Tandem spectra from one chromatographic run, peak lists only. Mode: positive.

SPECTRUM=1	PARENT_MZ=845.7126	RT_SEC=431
m/z	intensità
800.466	84
799.457	66
759.435	100
757.459	37
719.400	68
695.398	38
678.392	39
621.329	68
607.299	35
537.292	33
535.289	81
385.184	62
373.106	57
371.165	38

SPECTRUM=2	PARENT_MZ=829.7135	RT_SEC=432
m/z	intensità
714.396	45
713.386	49
675.366	55
556.750	55
536.289	62
535.288	61
519.280	66
439.148	50
425.208	100
301.087	86
243.944	47
243.084	45
226.955	52
121.070	46

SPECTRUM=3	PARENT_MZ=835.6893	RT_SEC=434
m/z	intensità
833.466	100
832.446	80
801.472	27
797.435	30
789.441	27
788.422	27
678.385	45
677.388	33
650.358	41
637.330	30
621.280	35
597.294	32
357.148	29
241.071	35

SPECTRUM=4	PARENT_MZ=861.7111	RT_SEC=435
m/z	intensità
859.339	48
841.292	50
840.285	100
839.288	89
664.373	50
663.375	48
647.376	55
646.365	54
623.310	53
553.263	50
533.255	54
524.246	50
473.204	52
333.175	55

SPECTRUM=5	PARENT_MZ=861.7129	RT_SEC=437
m/z	intensità
840.284	81
815.453	100
745.410	71
663.378	69
647.372	83
623.342	100
551.288	69
483.216	66
481.241	82
443.187	67
385.180	80
371.166	98
315.107	77
301.091	99

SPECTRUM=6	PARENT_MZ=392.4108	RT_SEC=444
m/z	intensità
390.304	26
375.306	28
374.300	51
293.090	27
286.310	32
276.192	54
251.179	51
250.176	98
236.163	46
223.204	27
221.176	100
220.170	55
206.113	24
150.088	39

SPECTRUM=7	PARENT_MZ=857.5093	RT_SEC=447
m/z	intensità
855.284	62
840.292	72
839.286	100
827.487	35
701.219	38
689.360	53
649.323	44
609.288	71
591.308	41
579.287	39
551.278	47
465.215	47
425.185	43
315.098	55

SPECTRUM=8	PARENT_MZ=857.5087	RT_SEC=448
m/z	intensità
841.295	54
840.287	90
839.282	90
827.497	99
759.223	46
757.450	100
717.419	48
703.397	73
689.350	46
662.418	44
623.321	36
593.288	41
519.289	85
385.179	40

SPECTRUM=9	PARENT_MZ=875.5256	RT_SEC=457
m/z	intensità
785.221	67
697.187	66
692.211	69
605.330	66
505.149	75
477.178	73
439.130	72
400.211	66
347.222	66
345.130	69
297.106	100
226.953	81
159.107	72
147.043	66

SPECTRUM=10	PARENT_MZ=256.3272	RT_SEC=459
m/z	intensità
253.206	79
240.056	82
237.191	79
214.993	79
210.108	77
207.048	82
206.144	100
205.015	75
204.076	86
200.197	96
184.970	64
162.973	70
151.117	98
105.067	80

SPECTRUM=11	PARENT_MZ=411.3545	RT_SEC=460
m/z	intensità
393.237	31
366.211	32
365.208	100
364.199	17
341.208	23
335.191	15
324.204	40
323.196	23
296.904	15
284.168	25
283.167	30
204.105	16
203.102	58
178.094	15

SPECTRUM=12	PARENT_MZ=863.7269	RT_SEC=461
m/z	intensità
861.492	100
828.492	25
827.481	22
776.414	40
775.424	58
736.402	21
729.378	23
705.376	24
701.389	22
688.374	20
666.347	21
665.342	23
607.336	23
371.167	21

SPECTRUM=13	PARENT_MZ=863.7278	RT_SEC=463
m/z	intensità
861.495	100
828.497	23
775.431	23
704.412	18
703.405	17
665.345	17
650.368	18
649.349	15
637.323	17
625.314	18
527.246	18
519.287	17
495.218	17
485.196	19

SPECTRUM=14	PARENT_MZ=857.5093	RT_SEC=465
m/z	intensità
853.519	48
839.282	100
837.276	47
828.489	48
827.492	91
815.451	48
791.469	47
756.231	49
717.406	57
703.397	67
611.461	65
519.288	49
335.256	48
226.953	64

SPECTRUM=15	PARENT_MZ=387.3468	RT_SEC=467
m/z	intensità
369.235	13
364.912	14
317.168	11
300.163	13
299.160	100
287.158	15
258.160	73
257.153	12
255.132	10
218.123	19
217.118	55
179.102	14
157.067	9
123.052	9

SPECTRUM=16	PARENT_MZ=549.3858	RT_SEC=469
m/z	intensità
522.253	44
521.253	100
520.297	14
494.264	25
493.263	26
487.216	17
475.256	12
461.196	19
449.229	17
447.212	20
433.200	21
421.243	15
420.229	17
382.147	14

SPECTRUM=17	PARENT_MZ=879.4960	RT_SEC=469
m/z	intensità
877.258	67
800.217	94
733.241	92
694.177	70
682.770	65
616.170	64
613.244	65
609.761	65
587.183	77
540.300	67
419.089	76
259.091	70
257.113	67
160.968	100

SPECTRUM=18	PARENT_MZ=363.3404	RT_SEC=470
m/z	intensità
361.232	17
345.236	15
339.254	9
307.251	9
294.933	10
276.165	26
275.161	100
249.150	11
245.154	12
235.155	10
235.129	18
234.159	73
209.121	12
194.130	9

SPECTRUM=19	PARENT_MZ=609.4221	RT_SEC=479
m/z	intensità
591.260	100
563.271	34
559.230	56
551.261	50
550.254	89
549.253	30
531.238	62
521.251	51
517.238	33
515.244	34
503.244	60
478.234	33
477.264	31
476.220	51

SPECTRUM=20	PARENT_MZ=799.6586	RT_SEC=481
m/z	intensità
782.452	25
755.418	24
754.422	53
753.415	100
714.393	71
713.386	84
674.364	26
673.351	71
589.305	20
505.245	23
495.218	18
491.249	19
489.247	100
305.215	25

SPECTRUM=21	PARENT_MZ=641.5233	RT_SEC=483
m/z	intensità
639.414	81
638.570	69
638.266	52
625.445	52
621.233	52
619.929	86
570.253	62
475.308	71
341.342	54
324.019	73
319.170	57
288.916	56
191.104	61
158.963	100

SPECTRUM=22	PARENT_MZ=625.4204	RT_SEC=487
m/z	intensità
566.250	55
565.252	54
538.251	86
537.242	58
521.263	57
503.235	59
493.256	100
466.229	53
465.227	91
453.219	55
451.213	78
424.902	66
358.157	50
252.913	50

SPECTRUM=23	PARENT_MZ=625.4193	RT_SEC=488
m/z	intensità
566.247	38
565.244	64
547.231	33
539.264	33
538.255	100
523.234	43
521.247	70
503.242	36
493.255	58
467.240	41
466.233	61
465.233	47
452.215	64
451.210	72

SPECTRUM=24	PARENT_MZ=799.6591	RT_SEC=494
m/z	intensità
781.441	26
754.420	45
753.422	100
635.360	26
634.366	36
633.362	37
564.283	27
563.283	72
533.279	24
492.266	43
491.258	47
373.110	27
243.079	24
226.949	37

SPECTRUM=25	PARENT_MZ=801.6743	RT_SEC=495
m/z	intensità
799.459	100
784.474	46
755.426	35
753.423	36
674.396	52
673.393	43
605.334	36
564.286	52
563.292	89
551.268	36
521.244	37
492.273	45
491.262	38
373.114	39

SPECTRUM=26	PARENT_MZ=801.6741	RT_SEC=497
m/z	intensità
799.461	93
783.460	20
756.435	41
755.432	100
715.400	43
675.375	25
674.402	23
673.388	19
633.359	19
563.279	21
519.293	18
491.261	54
373.110	33
301.090	23

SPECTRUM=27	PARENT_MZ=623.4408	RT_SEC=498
m/z	intensità
605.277	59
559.230	65
552.266	51
551.261	93
550.260	84
549.246	63
533.254	29
532.244	39
531.237	100
521.250	48
504.248	30
503.243	45
485.238	34
460.222	38

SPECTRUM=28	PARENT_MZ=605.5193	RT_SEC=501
m/z	intensità
591.260	86
559.230	81
551.259	57
550.256	100
549.246	45
531.234	62
521.255	96
515.242	58
494.271	38
489.226	46
485.233	56
477.227	56
476.220	53
475.210	62

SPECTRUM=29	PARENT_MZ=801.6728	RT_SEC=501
m/z	intensità
799.457	100
756.430	45
755.451	45
716.401	32
715.406	64
713.390	65
691.381	33
675.373	41
673.394	32
591.309	92
519.283	33
492.266	37
469.217	44
243.081	36

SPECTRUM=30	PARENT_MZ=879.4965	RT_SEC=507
m/z	intensità
876.757	81
834.610	71
820.684	75
759.215	71
628.264	73
605.307	75
488.859	73
455.198	83
430.912	100
366.259	75
287.197	80
287.133	78
229.153	71
226.952	81

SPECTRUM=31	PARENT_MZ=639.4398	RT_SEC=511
m/z	intensità
566.247	54
565.240	53
539.251	51
538.256	93
537.244	31
526.247	36
521.255	100
504.244	41
503.242	33
495.265	39
493.266	31
466.242	51
451.213	59
299.113	31

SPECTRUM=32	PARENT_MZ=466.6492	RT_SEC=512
m/z	intensità
465.126	54
464.333	75
423.480	59
418.849	61
387.087	52
372.869	65
329.912	63
309.137	54
270.955	58
243.285	100
238.072	66
226.950	72
158.960	54
105.068	51

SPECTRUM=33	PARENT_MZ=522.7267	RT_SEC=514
m/z	intensità
517.492	74
511.961	68
424.475	83
397.799	77
349.038	75
327.934	81
270.316	64
268.296	77
264.266	81
137.135	100

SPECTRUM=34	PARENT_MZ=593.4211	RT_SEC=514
m/z	intensità
591.263	54
561.244	26
547.380	27
534.260	53
533.253	100
524.881	33
489.259	26
473.231	26
461.240	40
460.216	39
447.217	41
445.196	25
389.203	28
226.944	27

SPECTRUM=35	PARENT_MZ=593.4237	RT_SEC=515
m/z	intensità
566.280	13
565.283	11
564.232	14
535.260	9
534.255	39
533.256	100
505.216	28
492.253	10
477.227	9
462.241	16
461.231	18
460.225	26
459.220	13
447.212	13

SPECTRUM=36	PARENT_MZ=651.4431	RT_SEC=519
m/z	intensità
635.293	40
634.272	39
633.273	51
605.267	33
602.246	33
575.248	57
574.251	43
573.249	100
563.277	30
513.193	37
491.378	40
378.925	30
226.954	28
184.892	28

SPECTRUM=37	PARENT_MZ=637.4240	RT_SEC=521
m/z	intensità
635.506	17
597.661	13
567.798	13
551.257	45
550.255	100
535.227	22
502.231	21
498.894	18
491.242	50
437.144	13
362.925	14
288.919	21
237.102	12
226.949	38

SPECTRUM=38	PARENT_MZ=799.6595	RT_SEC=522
m/z	intensità
781.445	31
695.979	30
664.846	27
633.325	44
592.334	35
522.239	29
519.290	41
413.262	62
387.112	41
369.177	30
315.104	100
301.208	37
145.052	32
135.115	41

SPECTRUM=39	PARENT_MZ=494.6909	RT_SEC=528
m/z	intensità
491.808	77
475.322	100
474.780	85
446.014	54
442.989	80
383.191	74
334.217	57
252.819	65
243.287	58
226.949	95
225.070	66
181.066	54
144.075	100
99.117	54

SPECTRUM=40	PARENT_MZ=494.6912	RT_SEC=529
m/z	intensità
461.859	56
459.288	74
428.841	59
420.407	57
378.899	57
337.118	54
292.925	53
288.978	59
288.919	100
240.283	59
226.951	84
160.990	63
157.100	57
137.021	73

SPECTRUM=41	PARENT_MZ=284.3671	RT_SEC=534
m/z	intensità
225.910	36
209.162	37
207.113	53
184.023	41
149.136	60
147.893	36
146.112	43
116.116	39
102.091	100
97.062	43

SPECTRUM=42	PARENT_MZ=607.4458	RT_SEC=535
m/z	intensità
550.259	19
537.270	12
536.270	21
535.269	40
534.258	65
533.253	100
477.262	11
473.226	13
462.232	16
461.231	26
460.225	35
448.248	13
447.218	10
433.236	14

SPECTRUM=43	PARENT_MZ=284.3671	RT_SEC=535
m/z	intensità
247.235	63
242.245	68
230.877	68
220.890	100
136.897	59
127.139	61
111.082	66
102.093	92

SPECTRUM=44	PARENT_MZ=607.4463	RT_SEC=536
m/z	intensità
578.255	31
537.280	22
536.274	43
535.267	100
534.586	21
534.259	94
533.255	100
519.235	18
515.236	21
462.240	25
461.232	49
460.222	31
447.214	18
226.953	26

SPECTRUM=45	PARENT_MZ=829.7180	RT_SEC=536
m/z	intensità
811.491	40
591.310	50
579.299	60
578.305	40
553.299	36
523.248	37
520.299	33
519.289	100
509.232	35
483.217	41
457.201	48
385.181	44
374.111	48
301.093	36

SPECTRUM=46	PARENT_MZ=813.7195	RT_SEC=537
m/z	intensità
654.924	35
569.888	35
536.295	36
535.341	34
535.296	84
521.304	33
520.291	36
519.294	100
357.243	30
269.955	31
184.069	33
161.131	32
149.127	30
122.102	30

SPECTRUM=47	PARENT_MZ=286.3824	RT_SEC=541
m/z	intensità
284.338	85
284.291	70
268.937	78
253.113	100
243.874	89
240.233	91
220.926	78
219.102	89
175.812	72
107.148	65

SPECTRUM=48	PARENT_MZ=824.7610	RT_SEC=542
m/z	intensità
811.496	45
784.465	30
783.465	100
744.436	14
743.433	60
703.402	64
701.426	16
611.473	12
591.316	14
519.289	60
465.205	12
373.107	13
335.259	15
185.045	13

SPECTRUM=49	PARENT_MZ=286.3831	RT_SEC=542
m/z	intensità
284.297	100
268.291	45
258.750	64
246.925	46
241.147	49
220.938	47
217.118	46
209.117	48
177.165	51
171.984	61
145.018	81
121.099	53
113.068	62
90.978	49

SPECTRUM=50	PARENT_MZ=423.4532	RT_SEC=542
m/z	intensità
400.245	36
394.210	32
374.201	100
356.668	36
331.157	48
317.177	76
300.103	30
288.919	64
287.114	31
255.092	30
251.098	67
213.031	32
174.937	33
119.085	36

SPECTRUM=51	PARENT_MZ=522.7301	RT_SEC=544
m/z	intensità
520.589	55
520.322	59
489.808	60
461.193	68
424.974	53
418.998	55
318.181	64
305.237	59
288.922	53
271.324	60
270.314	100
254.299	60
232.098	57
180.986	56

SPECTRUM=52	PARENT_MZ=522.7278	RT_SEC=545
m/z	intensità
520.589	64
520.509	60
520.411	47
488.334	85
483.785	66
453.166	56
415.227	73
387.140	100
385.259	81
270.310	74

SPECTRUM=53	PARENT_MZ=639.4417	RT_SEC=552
m/z	intensità
595.290	47
579.257	100
561.243	40
553.270	56
552.272	93
551.261	42
536.272	40
535.270	91
507.271	47
503.241	55
492.226	58
466.234	48
465.228	71
451.212	42

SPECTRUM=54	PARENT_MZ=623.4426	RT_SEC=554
m/z	intensità
605.272	70
591.256	27
573.245	55
565.279	42
564.266	72
546.256	43
545.252	100
535.265	47
505.212	28
504.250	30
500.218	27
486.206	36
477.223	26
421.233	25

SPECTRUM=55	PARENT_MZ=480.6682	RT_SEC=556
m/z	intensità
478.527	86
478.292	96
458.115	69
404.690	73
393.272	76
385.233	74
374.207	86
345.383	71
344.872	76
311.158	92
243.288	73
173.156	100
147.043	90

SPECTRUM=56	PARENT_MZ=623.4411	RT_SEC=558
m/z	intensità
606.279	18
605.278	36
574.251	16
573.247	46
564.273	26
547.260	21
546.257	69
545.253	100
517.256	22
485.233	30
477.229	15
476.220	17
423.248	17
420.878	15

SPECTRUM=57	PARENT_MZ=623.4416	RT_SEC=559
m/z	intensità
606.275	29
605.272	40
574.257	22
573.242	31
564.265	14
547.263	32
546.253	28
545.254	100
513.225	15
503.237	19
486.208	29
485.235	14
459.214	14
155.994	15

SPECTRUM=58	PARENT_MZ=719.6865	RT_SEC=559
m/z	intensità
587.425	24
527.397	20
488.375	22
388.328	30
361.167	24
321.170	32
289.140	31
261.111	24
233.121	21
191.102	27
188.101	23
177.050	27
161.058	100
106.037	33

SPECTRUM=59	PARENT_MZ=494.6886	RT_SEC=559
m/z	intensità
492.561	49
403.722	49
383.194	50
382.835	54
362.916	100
313.103	54
288.920	67
270.315	80
259.835	53
251.080	51
226.952	100
207.174	57
186.073	47
158.965	71

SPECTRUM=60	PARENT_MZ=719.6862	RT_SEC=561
m/z	intensità
717.457	33
716.977	40
668.297	40
588.432	40
488.374	39
487.369	100
321.166	47
301.834	35
261.711	35
261.109	53
191.128	34
189.087	80
175.071	45
161.057	39

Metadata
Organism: Cyanobacteria
MS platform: maXis
Preparation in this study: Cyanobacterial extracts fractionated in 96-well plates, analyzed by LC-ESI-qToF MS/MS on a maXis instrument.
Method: LC-ESI-qToF MS/MS, maXis
Data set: Cyanobacteria
